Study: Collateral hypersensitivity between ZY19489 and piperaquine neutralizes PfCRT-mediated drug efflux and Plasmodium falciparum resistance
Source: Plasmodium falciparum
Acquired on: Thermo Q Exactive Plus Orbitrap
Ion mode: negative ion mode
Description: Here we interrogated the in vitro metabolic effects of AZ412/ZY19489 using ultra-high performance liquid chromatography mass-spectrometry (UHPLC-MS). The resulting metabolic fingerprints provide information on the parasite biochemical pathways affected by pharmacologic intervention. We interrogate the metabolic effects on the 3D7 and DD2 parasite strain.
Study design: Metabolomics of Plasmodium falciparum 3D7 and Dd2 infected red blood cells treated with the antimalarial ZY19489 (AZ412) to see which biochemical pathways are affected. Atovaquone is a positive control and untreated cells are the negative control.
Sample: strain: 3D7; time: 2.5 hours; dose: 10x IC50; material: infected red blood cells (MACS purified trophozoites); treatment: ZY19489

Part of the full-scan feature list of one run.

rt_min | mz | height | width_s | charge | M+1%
20.60 | 389.283 | 2.1e5 | 7 | 1 | 33
20.60 | 372.241 | 1.4e5 | 6 | - | -
20.60 | 491.351 | 1.3e5 | 42 | - | -
20.60 | 536.409 | 1.0e5 | 9 | - | -
20.60 | 447.325 | 9.1e4 | 11 | - | -
20.60 | 339.303 | 6.6e4 | 12 | - | -
20.61 | 263.166 | 6.1e4 | 4 | - | -
20.62 | 443.314 | 1.6e5 | 40 | - | -
20.62 | 439.275 | 1.1e5 | 5 | - | -
20.62 | 399.361 | 9.0e4 | 7 | - | -
20.62 | 676.166 | 8.0e4 | 7 | - | -
20.62 | 472.414 | 5.5e4 | 17 | - | -
20.63 | 271.229 | 5.2e5 | 8 | 1 | 18
20.63 | 429.371 | 1.6e5 | 9 | 1 | 26
20.63 | 535.377 | 8.0e4 | 55 | - | -
20.63 | 533.434 | 8.0e4 | 4 | - | -
20.63 | 468.346 | 7.6e4 | 38 | - | -
20.63 | 540.476 | 5.6e4 | 12 | - | -
20.64 | 399.305 | 2.8e5 | 11 | - | -
20.65 | 473.220 | 5.2e5 | 5 | 1 | 28
20.65 | 477.335 | 3.0e5 | 14 | 1 | 27
20.65 | 256.193 | 2.3e5 | 5 | - | -
20.65 | 439.356 | 1.8e5 | 7 | 1 | 25
20.65 | 429.327 | 8.7e4 | 7 | - | -
20.65 | 402.288 | 8.6e4 | 19 | - | -
20.65 | 442.316 | 5.7e4 | 7 | - | -
20.66 | 353.319 | 2.8e5 | 6 | 1 | 26
20.66 | 433.249 | 1.1e5 | 5 | - | -
20.66 | 454.331 | 9.3e4 | 11 | - | -
20.66 | 547.360 | 6.2e4 | 4 | - | -
20.66 | 420.325 | 6.2e4 | 31 | - | -
20.67 | 363.303 | 7.8e4 | 6 | - | -
20.67 | 344.225 | 5.4e4 | 6 | - | -
20.68 | 322.240 | 2.7e5 | 10 | 1 | 21
20.68 | 420.361 | 1.6e5 | 5 | 1 | 27
20.68 | 332.261 | 8.4e4 | 4 | - | -
20.68 | 428.259 | 8.0e4 | 4 | - | -
20.68 | 556.435 | 7.7e4 | 14 | - | -
20.68 | 461.325 | 7.1e4 | 5 | - | -
20.69 | 498.430 | 3.4e5 | 21 | 1 | 29
20.69 | 390.340 | 1.2e5 | 6 | - | -
20.69 | 452.304 | 9.5e4 | 6 | - | -
20.69 | 261.198 | 9.0e4 | 5 | - | -
20.69 | 316.251 | 8.6e4 | 11 | - | -
20.69 | 388.287 | 5.5e4 | 3 | - | -
20.69 | 554.419 | 5.4e4 | 21 | - | -
20.70 | 309.175 | 3.7e5 | 5 | 1 | 14
20.70 | 440.315 | 1.7e5 | 5 | - | -
20.70 | 455.270 | 8.7e4 | 23 | - | -
20.70 | 489.335 | 7.2e4 | 74 | - | -
20.70 | 285.219 | 5.5e4 | 5 | - | -
20.70 | 523.377 | 5.1e5 | 6 | 1 | 28
20.70 | 447.363 | 1.5e5 | 5 | - | -
20.70 | 297.245 | 1.2e5 | 6 | - | -
20.70 | 403.239 | 1.0e5 | 9 | - | -
20.70 | 333.256 | 1.0e5 | 19 | - | -
20.70 | 410.341 | 7.2e4 | 5 | - | -
20.70 | 350.319 | 5.7e4 | 5 | - | -
20.71 | 455.387 | 5.4e5 | 7 | 1 | 29
20.71 | 493.366 | 1.4e5 | 7 | - | -
20.71 | 369.314 | 1.2e5 | 10 | - | -
20.71 | 329.282 | 6.3e4 | 8 | - | -
20.71 | 433.358 | 5.4e4 | 4 | - | -
20.72 | 449.304 | 4.8e5 | 5 | - | -
20.72 | 328.251 | 3.7e5 | 7 | 1 | 20
20.72 | 348.256 | 3.5e5 | 8 | 1 | 25
20.72 | 252.161 | 2.7e5 | 6 | - | -
20.72 | 331.242 | 1.2e5 | 8 | - | -
20.72 | 375.250 | 1.0e5 | 7 | - | -
20.72 | 485.281 | 9.0e4 | 5 | - | -
20.72 | 487.358 | 7.6e4 | 11 | - | -
20.72 | 384.289 | 7.3e4 | 5 | - | -
20.72 | 283.219 | 6.6e4 | 5 | - | -
20.72 | 460.370 | 6.1e4 | 5 | - | -
20.72 | 561.448 | 5.8e4 | 6 | - | -
20.72 | 476.387 | 5.7e4 | 4 | - | -
20.73 | 464.304 | 3.5e5 | 6 | 1 | 25
20.73 | 531.457 | 1.9e5 | 9 | 1 | 33
20.73 | 545.344 | 5.7e4 | 6 | - | -
20.74 | 279.165 | 4.2e5 | 5 | 1 | 16
20.74 | 391.275 | 3.1e5 | 6 | 1 | 19
20.74 | 450.288 | 1.3e5 | 12 | - | -
20.74 | 440.259 | 1.0e5 | 6 | - | -
20.74 | 309.256 | 7.2e4 | 5 | - | -
20.74 | 470.398 | 7.2e4 | 8 | - | -
20.74 | 442.331 | 5.8e4 | 17 | - | -
20.74 | 418.293 | 5.7e4 | 4 | - | -
20.74 | 463.303 | 5.7e4 | 4 | - | -
20.75 | 414.335 | 5.7e5 | 6 | 1 | 25
20.75 | 415.356 | 3.8e5 | 6 | 1 | 23
20.75 | 264.198 | 3.5e5 | 11 | 1 | 17
20.75 | 363.267 | 2.4e5 | 8 | 1 | 22
20.75 | 467.387 | 1.6e5 | 7 | 1 | 32
20.75 | 354.314 | 1.6e5 | 5 | - | -
20.75 | 390.291 | 1.3e5 | 5 | - | -
20.75 | 267.234 | 1.3e5 | 10 | - | -
20.75 | 390.249 | 9.6e4 | 5 | - | -
20.75 | 362.248 | 9.1e4 | 5 | - | -
20.75 | 473.325 | 6.7e4 | 11 | - | -
20.75 | 533.362 | 5.9e4 | 67 | - | -
20.75 | 555.532 | 5.8e4 | 10 | - | -
20.75 | 394.275 | 5.8e4 | 5 | - | -
20.75 | 508.414 | 5.6e4 | 15 | - | -
20.75 | 417.335 | 5.5e4 | 18 | - | -
20.76 | 272.224 | 7.8e4 | 6 | - | -
20.76 | 400.320 | 7.4e4 | 5 | - | -
20.76 | 377.267 | 7.1e4 | 4 | - | -
20.76 | 306.245 | 6.2e4 | 8 | - | -
20.77 | 430.283 | 2.4e5 | 8 | 1 | 21
20.77 | 451.392 | 6.7e4 | 6 | - | -
20.78 | 373.272 | 4.4e5 | 11 | 1 | 19
20.78 | 361.264 | 3.4e5 | 5 | 1 | 21
20.78 | 547.359 | 2.8e5 | 8 | 1 | 29
20.78 | 325.287 | 2.6e5 | 5 | 1 | 20
20.78 | 390.267 | 1.9e5 | 8 | - | -
20.78 | 546.364 | 1.4e5 | 8 | - | -
20.78 | 341.282 | 1.2e5 | 20 | - | -
20.78 | 307.240 | 1.0e5 | 8 | - | -
20.78 | 449.188 | 8.5e4 | 5 | - | -
20.78 | 386.306 | 5.5e4 | 5 | - | -
20.79 | 372.256 | 7.6e4 | 4 | - | -
20.79 | 317.213 | 5.8e4 | 4 | - | -
20.80 | 414.288 | 1.5e5 | 20 | - | -
20.80 | 420.297 | 9.5e4 | 12 | - | -
20.81 | 357.241 | 3.6e5 | 6 | 1 | 19
20.81 | 480.455 | 1.6e5 | 14 | 1 | 32
20.81 | 387.250 | 1.1e5 | 5 | - | -
20.81 | 475.394 | 9.1e4 | 11 | - | -
20.81 | 509.434 | 8.4e4 | 16 | - | -
20.81 | 434.293 | 5.8e4 | 4 | - | -
20.82 | 379.262 | 2.2e5 | 6 | 1 | 23
20.82 | 439.283 | 1.7e5 | 6 | 1 | 29
20.82 | 432.386 | 1.5e5 | 15 | - | -
20.82 | 361.272 | 7.3e4 | 10 | - | -
20.82 | 360.277 | 6.9e4 | 5 | - | -
20.82 | 410.366 | 5.5e4 | 10 | - | -
20.83 | 364.234 | 1.2e5 | 5 | - | -
20.83 | 376.251 | 6.9e4 | 43 | - | -
20.83 | 305.196 | 6.8e4 | 4 | - | -
20.83 | 363.238 | 6.0e4 | 4 | - | -
20.83 | 287.235 | 5.6e4 | 4 | - | -
20.83 | 464.351 | 5.5e4 | 22 | - | -
20.84 | 258.208 | 4.4e5 | 5 | 1 | 16
20.84 | 432.315 | 2.5e5 | 5 | - | -
20.84 | 353.202 | 2.3e5 | 5 | - | -
20.84 | 309.220 | 1.6e5 | 6 | - | -
20.84 | 398.312 | 1.5e5 | 13 | - | -
20.84 | 350.283 | 6.4e4 | 5 | - | -
20.84 | 372.291 | 5.7e4 | 4 | - | -
20.84 | 475.326 | 5.6e4 | 3 | - | -
20.85 | 383.293 | 3.4e5 | 27 | 1 | 25
20.85 | 407.270 | 2.6e5 | 6 | - | -
20.85 | 451.356 | 2.2e5 | 11 | 1 | 26
20.85 | 466.367 | 1.9e5 | 6 | - | -
20.85 | 293.188 | 1.4e5 | 5 | - | -
20.85 | 467.281 | 1.2e5 | 5 | - | -
20.85 | 470.362 | 1.0e5 | 13 | - | -
20.85 | 251.250 | 8.5e4 | 5 | - | -
20.85 | 428.351 | 8.4e4 | 18 | - | -
20.85 | 410.293 | 8.4e4 | 14 | - | -
20.85 | 743.594 | 6.6e4 | 2 | - | -
20.85 | 491.334 | 5.8e4 | 4 | - | -
20.86 | 411.361 | 1.4e5 | 9 | - | -
20.86 | 373.264 | 1.1e5 | 11 | - | -
20.86 | 459.301 | 8.9e4 | 19 | - | -
20.86 | 582.524 | 8.4e4 | 16 | - | -
20.86 | 409.267 | 7.4e4 | 5 | - | -
20.86 | 505.310 | 7.4e4 | 4 | - | -
20.86 | 285.256 | 6.0e4 | 8 | - | -
20.86 | 504.313 | 5.6e4 | 4 | - | -
20.87 | 439.320 | 5.4e5 | 16 | 1 | 26
20.87 | 421.382 | 2.8e5 | 15 | 1 | 31
20.87 | 430.330 | 2.3e5 | 10 | 1 | 21
20.88 | 483.346 | 5.2e5 | 16 | 1 | 27
20.88 | 403.298 | 2.0e5 | 18 | 1 | 29
20.88 | 485.281 | 1.8e5 | 5 | 1 | 48
20.88 | 379.298 | 1.4e5 | 23 | - | -
20.88 | 447.309 | 1.3e5 | 11 | - | -
20.88 | 431.306 | 9.3e4 | 15 | - | -
20.88 | 479.351 | 8.8e4 | 77 | - | -
20.88 | 475.356 | 6.7e4 | 44 | - | -
20.88 | 447.338 | 6.6e4 | 7 | - | -
20.88 | 290.225 | 6.5e4 | 4 | - | -
20.88 | 440.265 | 5.7e4 | 4 | - | -
20.88 | 415.275 | 5.6e4 | 2 | - | -
20.89 | 354.267 | 4.9e5 | 11 | 1 | 22
20.89 | 413.377 | 4.4e5 | 9 | 1 | 26
20.89 | 455.351 | 3.3e5 | 26 | 1 | 28
20.89 | 269.213 | 2.3e5 | 5 | - | -
20.89 | 414.316 | 1.2e5 | 5 | - | -
20.89 | 440.259 | 1.0e5 | 5 | - | -
20.89 | 465.307 | 7.0e4 | 9 | - | -
20.89 | 448.308 | 6.9e4 | 5 | - | -
20.89 | 418.276 | 6.6e4 | 4 | - | -
20.89 | 403.275 | 5.9e4 | 8 | - | -
20.89 | 521.361 | 5.6e4 | 61 | - | -
20.89 | 512.299 | 5.6e4 | 2 | - | -
20.90 | 376.324 | 2.3e5 | 11 | 1 | 25
20.90 | 319.229 | 1.1e5 | 8 | - | -
20.90 | 419.273 | 1.0e5 | 5 | - | -
20.90 | 568.508 | 7.7e4 | 12 | - | -
20.90 | 452.304 | 7.5e4 | 6 | - | -
20.90 | 460.292 | 6.9e4 | 4 | - | -
20.90 | 401.283 | 6.4e4 | 28 | - | -
20.91 | 475.264 | 1.9e5 | 5 | 1 | 33
20.91 | 380.213 | 6.9e4 | 3 | - | -
20.91 | 416.314 | 6.7e4 | 9 | - | -
20.92 | 346.242 | 3.3e5 | 5 | 1 | 17
20.92 | 554.529 | 1.5e5 | 6 | 1 | 31
20.92 | 498.393 | 7.9e4 | 29 | - | -
20.92 | 366.228 | 7.7e4 | 4 | - | -
20.92 | 457.286 | 7.4e4 | 23 | - | -
20.92 | 388.257 | 5.5e4 | 4 | - | -
20.93 | 389.253 | 4.2e5 | 5 | 1 | 17
20.93 | 481.330 | 3.1e5 | 7 | 1 | 27
20.93 | 473.398 | 1.8e5 | 14 | 1 | 24
20.93 | 469.403 | 1.4e5 | 18 | 1 | 30
20.93 | 382.298 | 1.4e5 | 8 | - | -
20.93 | 397.228 | 1.2e5 | 5 | - | -
20.93 | 360.220 | 9.1e4 | 10 | - | -
20.93 | 276.198 | 8.9e4 | 5 | - | -
20.93 | 653.525 | 5.6e4 | 2 | - | -
20.94 | 407.330 | 4.1e5 | 17 | 1 | 26
20.94 | 454.356 | 1.8e5 | 20 | - | -
20.94 | 324.256 | 1.7e5 | 8 | - | -
20.94 | 334.288 | 1.7e5 | 6 | - | -
20.94 | 513.448 | 1.2e5 | 13 | - | -
20.94 | 658.594 | 1.0e5 | 7 | 1 | 41
20.94 | 510.429 | 1.0e5 | 8 | - | -
20.94 | 738.511 | 1.0e5 | 71 | - | -
20.94 | 255.198 | 6.8e4 | 6 | - | -
20.94 | 312.256 | 6.7e4 | 5 | - | -
20.94 | 391.335 | 6.1e4 | 5 | - | -
20.94 | 272.167 | 5.9e4 | 3 | - | -
20.95 | 414.299 | 2.8e5 | 5 | - | -
20.95 | 469.330 | 2.4e5 | 22 | 1 | 27
20.95 | 404.271 | 2.3e5 | 5 | - | -
20.95 | 445.309 | 2.2e5 | 6 | 1 | 24
20.95 | 313.240 | 1.6e5 | 6 | - | -
20.95 | 443.306 | 1.2e5 | 12 | - | -
20.95 | 456.346 | 1.2e5 | 8 | - | -
20.95 | 390.339 | 1.1e5 | 6 | - | -
20.95 | 373.309 | 7.5e4 | 5 | - | -
20.95 | 402.267 | 7.4e4 | 11 | - | -
20.95 | 406.267 | 7.3e4 | 4 | - | -
20.95 | 310.240 | 7.2e4 | 9 | - | -
20.95 | 306.245 | 5.8e4 | 4 | - | -
20.95 | 270.228 | 5.6e4 | 4 | - | -
20.96 | 367.298 | 4.6e5 | 6 | 1 | 22
20.96 | 537.428 | 6.8e4 | 16 | - | -
20.97 | 561.448 | 1.3e5 | 9 | 1 | 30
20.97 | 560.453 | 6.1e4 | 9 | - | -
20.97 | 465.408 | 5.8e4 | 6 | - | -
20.98 | 517.441 | 4.5e5 | 9 | 1 | 33
20.98 | 516.445 | 1.2e5 | 9 | - | -
20.98 | 861.554 | 6.3e4 | 49 | - | -
20.98 | 306.209 | 5.6e4 | 5 | - | -
20.98 | 283.247 | 5.4e4 | 2 | - | -
20.99 | 336.256 | 3.4e5 | 5 | 1 | 21
20.99 | 652.541 | 1.8e5 | 4 | - | -
20.99 | 263.214 | 1.8e5 | 6 | - | -
20.99 | 551.411 | 1.1e5 | 9 | - | -
20.99 | 433.358 | 8.4e4 | 6 | - | -
20.99 | 610.592 | 8.0e4 | 14 | - | -
20.99 | 314.271 | 7.4e4 | 9 | - | -
20.99 | 438.336 | 6.2e4 | 6 | - | -
20.99 | 441.255 | 6.0e4 | 4 | - | -
20.99 | 478.321 | 5.9e4 | 4 | - | -
21.00 | 433.310 | 5.0e5 | 5 | - | -
21.00 | 250.146 | 3.6e5 | 5 | 1 | 17
21.00 | 482.362 | 2.2e5 | 9 | 1 | 26
21.00 | 275.166 | 1.6e5 | 6 | - | -
21.00 | 409.345 | 1.4e5 | 8 | - | -
21.00 | 458.317 | 9.2e4 | 11 | - | -
21.00 | 432.314 | 8.3e4 | 4 | - | -
21.00 | 467.281 | 6.8e4 | 5 | - | -
21.00 | 403.281 | 6.7e4 | 5 | - | -
21.00 | 655.540 | 5.5e4 | 3 | - | -
21.01 | 388.269 | 5.4e5 | 5 | 1 | 15
21.01 | 344.261 | 3.8e5 | 5 | 1 | 15
21.01 | 365.243 | 2.9e5 | 5 | 1 | 20
21.01 | 342.266 | 2.7e5 | 8 | 1 | 23
21.01 | 379.229 | 2.6e5 | 5 | 1 | 16
21.01 | 567.487 | 2.5e5 | 4 | 1 | 35
21.01 | 380.282 | 1.9e5 | 14 | 1 | 24
21.01 | 271.229 | 1.3e5 | 6 | - | -
21.01 | 405.291 | 9.4e4 | 6 | - | -
21.01 | 284.239 | 9.2e4 | 4 | - | -
21.01 | 510.393 | 8.6e4 | 14 | - | -
21.01 | 512.409 | 8.4e4 | 18 | - | -
21.01 | 410.366 | 8.3e4 | 5 | - | -
21.01 | 422.341 | 7.2e4 | 28 | - | -
21.01 | 496.414 | 6.8e4 | 7 | - | -
21.01 | 330.209 | 6.0e4 | 5 | - | -
21.01 | 387.273 | 6.0e4 | 4 | - | -
21.01 | 467.387 | 5.5e4 | 6 | - | -
21.01 | 442.367 | 5.5e4 | 6 | - | -
21.02 | 326.271 | 1.4e5 | 9 | - | -
21.02 | 319.217 | 9.8e4 | 6 | - | -
21.02 | 362.272 | 8.3e4 | 7 | - | -
21.02 | 364.287 | 6.3e4 | 9 | - | -
21.03 | 613.519 | 1.6e5 | 5 | 1 | 31
21.03 | 377.283 | 1.5e5 | 11 | - | -
21.03 | 305.213 | 1.2e5 | 10 | - | -
21.03 | 333.208 | 9.6e4 | 6 | - | -
21.03 | 528.476 | 9.0e4 | 15 | - | -
21.03 | 637.530 | 6.9e4 | 4 | - | -
21.03 | 375.276 | 6.5e4 | 6 | - | -
21.04 | 550.461 | 8.9e4 | 8 | - | -
21.04 | 492.383 | 8.9e4 | 10 | - | -
21.05 | 269.213 | 2.7e5 | 5 | 1 | 17
21.05 | 323.191 | 1.7e5 | 4 | - | -
21.05 | 746.509 | 1.2e5 | 39 | - | -
21.05 | 257.213 | 1.0e5 | 8 | - | -
21.05 | 295.229 | 7.9e4 | 14 | - | -
21.05 | 430.283 | 6.9e4 | 8 | - | -
21.05 | 391.256 | 6.7e4 | 4 | - | -
21.05 | 578.492 | 6.3e4 | 4 | - | -
21.05 | 417.291 | 6.1e4 | 11 | - | -
21.05 | 444.310 | 5.5e4 | 15 | - | -
21.06 | 714.511 | 2.5e5 | 81 | 1 | 42
21.06 | 501.667 | 9.3e4 | 6 | - | -
21.07 | 512.445 | 3.7e5 | 11 | - | -
21.07 | 376.324 | 2.4e5 | 8 | 1 | 28
21.07 | 376.264 | 1.8e5 | 5 | - | -
21.07 | 761.585 | 1.4e5 | 82 | 1 | 48
21.07 | 262.182 | 1.2e5 | 8 | - | -
21.07 | 517.367 | 6.4e4 | 21 | - | -
21.07 | 378.261 | 6.0e4 | 4 | - | -
21.08 | 745.506 | 2.7e5 | 46 | - | -
21.08 | 429.371 | 2.5e5 | 6 | 1 | 24
21.08 | 459.338 | 9.4e4 | 6 | 1 | 37
21.08 | 417.299 | 9.2e4 | 9 | - | -
21.08 | 433.322 | 5.6e4 | 12 | - | -
21.08 | 440.315 | 5.6e4 | 5 | - | -
21.09 | 299.235 | 3.6e5 | 5 | 1 | 19
21.09 | 499.377 | 2.3e5 | 7 | 1 | 25
21.09 | 290.214 | 1.0e5 | 6 | - | -
21.09 | 391.335 | 8.1e4 | 8 | - | -
21.09 | 396.297 | 6.9e4 | 11 | - | -
21.09 | 344.265 | 6.6e4 | 7 | - | -
21.09 | 459.233 | 6.6e4 | 4 | - | -
21.09 | 463.332 | 5.7e4 | 22 | - | -
21.10 | 413.340 | 4.2e5 | 7 | 1 | 23
21.10 | 475.333 | 9.2e4 | 5 | - | -
21.10 | 276.198 | 8.8e4 | 7 | - | -
21.10 | 387.244 | 8.0e4 | 8 | - | -
21.11 | 403.335 | 7.4e4 | 5 | - | -
21.11 | 454.331 | 6.9e4 | 11 | - | -
21.11 | 524.409 | 6.5e4 | 17 | - | -
21.11 | 295.204 | 5.5e4 | 5 | - | -
21.12 | 526.461 | 5.1e5 | 10 | 1 | 33
21.12 | 418.371 | 1.5e5 | 7 | 1 | 29
21.12 | 461.325 | 1.0e5 | 8 | - | -
21.12 | 297.256 | 9.6e4 | 5 | - | -
21.12 | 416.304 | 8.4e4 | 7 | - | -
21.12 | 412.292 | 7.7e4 | 6 | - | -
21.12 | 704.143 | 6.3e4 | 5 | - | -
21.12 | 376.234 | 5.5e4 | 4 | - | -
21.13 | 457.403 | 4.3e5 | 21 | 1 | 31
21.13 | 343.298 | 3.9e5 | 6 | 1 | 19
21.13 | 425.340 | 3.6e5 | 12 | - | -
21.13 | 344.282 | 1.4e5 | 6 | - | -
21.13 | 376.272 | 1.2e5 | 7 | - | -
21.13 | 386.272 | 1.2e5 | 5 | - | -
21.13 | 414.336 | 9.9e4 | 7 | - | -
21.13 | 487.358 | 9.0e4 | 10 | - | -
21.13 | 469.439 | 7.5e4 | 9 | - | -
21.13 | 445.330 | 6.5e4 | 8 | - | -
21.13 | 509.434 | 6.4e4 | 19 | - | -
21.13 | 475.320 | 5.5e4 | 22 | - | -
21.14 | 431.343 | 1.3e5 | 7 | - | -
21.14 | 335.191 | 1.1e5 | 5 | - | -
21.15 | 305.196 | 8.8e4 | 4 | - | -
21.15 | 406.346 | 5.7e4 | 7 | - | -
21.16 | 355.298 | 5.2e5 | 9 | 1 | 23
21.16 | 461.379 | 1.2e5 | 8 | - | -
21.16 | 261.189 | 1.1e5 | 4 | - | -
21.16 | 511.450 | 1.0e5 | 18 | - | -
21.16 | 465.408 | 8.7e4 | 8 | - | -
21.16 | 281.174 | 8.6e4 | 4 | - | -
21.16 | 299.214 | 5.8e4 | 4 | - | -
21.17 | 399.361 | 4.9e5 | 9 | 1 | 27
21.17 | 426.344 | 9.6e4 | 12 | - | -
21.17 | 552.476 | 8.1e4 | 8 | - | -
21.17 | 496.377 | 7.7e4 | 14 | - | -
21.17 | 320.201 | 7.1e4 | 5 | - | -
21.17 | 493.403 | 6.1e4 | 22 | - | -
21.17 | 484.403 | 5.9e4 | 3 | - | -
21.17 | 464.351 | 5.5e4 | 19 | - | -
21.18 | 330.230 | 1.9e5 | 6 | - | -
21.18 | 271.229 | 1.9e5 | 5 | - | -
21.18 | 447.338 | 1.6e5 | 9 | 1 | 25
21.18 | 510.418 | 1.0e5 | 8 | - | -
21.18 | 514.675 | 9.6e4 | 8 | 2 | 45
21.18 | 433.217 | 9.0e4 | 7 | - | -
21.18 | 619.291 | 6.6e4 | 5 | - | -
21.19 | 465.335 | 4.3e5 | 6 | 1 | 26
21.19 | 377.259 | 1.8e5 | 6 | - | -
21.19 | 448.309 | 1.2e5 | 6 | - | -
